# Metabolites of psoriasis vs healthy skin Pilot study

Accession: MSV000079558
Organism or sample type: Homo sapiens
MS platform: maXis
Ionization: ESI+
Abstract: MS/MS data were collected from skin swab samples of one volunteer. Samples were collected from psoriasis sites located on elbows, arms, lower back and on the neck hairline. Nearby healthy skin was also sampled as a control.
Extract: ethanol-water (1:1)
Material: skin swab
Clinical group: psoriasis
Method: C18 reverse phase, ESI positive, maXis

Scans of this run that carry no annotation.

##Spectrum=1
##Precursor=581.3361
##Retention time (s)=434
mz  Int.
133.0851  20
153.0909  20
163.1107  21
167.1006  18
173.1000  18
177.1619  21
179.1121  18
205.1679  23
261.1830  18
293.1063  17
315.1237  17
335.2722  17
381.3570  18
397.3397  34
398.3434  42
399.3526  23
463.3329  22
497.2224  20
501.3766  100
536.3472  18
539.4040  18
552.6662  18
558.3402  18
563.4537  22
565.3140  18
565.3660  21
567.4445  19
579.3757  19
$$$$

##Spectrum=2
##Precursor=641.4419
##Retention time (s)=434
mz  Int.
109.0639  51
127.0659  50
133.1012  50
137.1394  52
141.1303  74
159.1013  68
159.1213  60
171.0994  64
174.0822  70
181.0943  100
205.0938  74
210.1121  51
239.0854  54
254.0866  50
257.1375  50
261.2215  52
288.1752  53
311.2713  60
316.2257  56
362.7079  50
372.1044  50
403.2672  51
473.3093  50
491.3354  57
530.7863  51
550.8917  52
638.3435  56
639.4365  75
$$$$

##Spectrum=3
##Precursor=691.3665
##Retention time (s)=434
mz  Int.
121.0610  5
133.0984  6
137.1356  5
184.0725  7
192.1432  5
201.0905  5
201.1497  5
245.1447  5
267.1568  5
269.1610  6
321.2010  5
423.2983  5
482.3473  5
531.2941  5
552.3711  5
571.4185  10
572.4103  8
573.4220  7
589.4230  8
590.4208  8
591.4264  6
592.4468  5
644.4675  5
655.4251  5
666.3510  6
688.5582  5
689.4609  7
691.3666  100
$$$$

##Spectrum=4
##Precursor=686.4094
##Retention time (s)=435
mz  Int.
105.0651  7
109.0990  7
139.0911  7
171.0980  10
178.0916  8
213.1281  8
227.1354  7
235.0967  8
237.1433  7
243.1288  7
261.1698  9
273.1460  8
276.0515  7
279.1584  9
289.1577  8
338.1243  8
373.2130  8
399.2159  9
479.2872  7
479.8706  9
521.9194  7
589.0246  8
589.4302  100
590.4316  26
606.4238  8
645.8763  9
678.7550  8
684.4492  9
$$$$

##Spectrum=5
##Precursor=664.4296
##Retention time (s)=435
mz  Int.
133.1102  23
138.1502  26
149.1343  20
184.0623  20
215.1790  25
219.2104  21
231.2082  20
245.1392  23
261.1280  20
265.1104  23
271.1226  20
279.1650  23
301.1655  21
305.1911  19
326.2837  20
337.1563  21
370.1928  27
428.3400  20
440.3171  24
443.2336  20
457.3176  21
505.3178  23
567.4429  55
584.4840  100
585.4750  43
629.4279  19
633.5077  21
661.3793  22
$$$$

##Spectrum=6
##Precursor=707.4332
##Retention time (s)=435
mz  Int.
89.0578  28
128.9144  28
133.0827  50
141.0864  56
141.1289  32
175.0906  27
183.0980  32
193.0646  28
201.1131  28
209.0901  29
213.1803  30
253.0765  31
259.1497  28
291.1556  27
301.2173  31
321.1297  30
435.2094  28
465.3757  29
494.3225  27
524.2838  29
535.2902  29
611.4802  30
612.5241  30
628.4974  66
633.4226  28
703.4662  31
705.4530  72
707.4338  100
$$$$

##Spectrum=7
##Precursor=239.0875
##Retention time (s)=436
mz  Int.
97.0978  53
161.0705  5
163.0724  53
179.1065  22
203.1282  44
205.1932  40
212.0035  50
216.1629  56
239.0873  100
$$$$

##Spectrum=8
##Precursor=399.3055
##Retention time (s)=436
mz  Int.
89.0559  8
96.0857  9
121.0632  9
123.1126  7
180.0922  8
213.1745  6
223.1573  9
245.1354  5
285.2026  8
294.7930  8
302.0217  7
303.1178  7
308.7123  6
310.3106  7
311.2970  8
324.3260  7
332.9026  9
340.1965  9
363.1732  8
366.3815  8
369.1187  6
381.2982  7
381.3293  7
397.1461  8
397.3046  6
397.3759  6
397.7684  8
399.3089  100
$$$$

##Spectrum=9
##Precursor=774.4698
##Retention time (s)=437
mz  Int.
125.0948  31
169.0954  30
203.1482  27
224.1356  25
245.1325  25
256.1823  29
266.1669  45
287.1669  26
303.1527  28
309.2437  25
393.2014  28
396.4891  30
442.7528  28
449.3023  27
463.7650  35
572.1453  33
595.9883  27
597.4208  30
605.3624  27
661.4138  26
677.4835  100
678.4799  31
731.4551  27
755.5435  32
755.8276  30
771.4407  26
771.9370  25
772.4881  34
$$$$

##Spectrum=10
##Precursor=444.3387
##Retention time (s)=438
mz  Int.
98.0720  51
108.9019  55
109.1033  66
139.1451  46
149.1344  43
161.0908  57
167.0722  75
171.0658  58
173.0932  59
189.0858  50
226.0892  51
229.1515  64
237.0823  50
241.2017  43
245.1418  67
257.1536  61
300.2694  46
317.2409  43
319.2269  55
360.1906  52
361.0324  56
407.1927  57
427.4274  61
429.2418  49
429.3118  53
435.3674  65
437.2277  46
444.3403  100
$$$$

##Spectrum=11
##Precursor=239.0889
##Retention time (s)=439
mz  Int.
143.0840  22
155.9324  18
164.0844  13
188.9955  29
195.1391  6
207.1743  17
239.0903  100
$$$$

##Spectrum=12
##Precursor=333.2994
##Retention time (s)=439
mz  Int.
89.0728  63
95.0868  47
105.0345  32
107.0859  48
123.1259  49
149.0602  45
150.0729  51
151.0969  100
169.0824  23
270.9623  35
314.2911  45
331.2074  44
$$$$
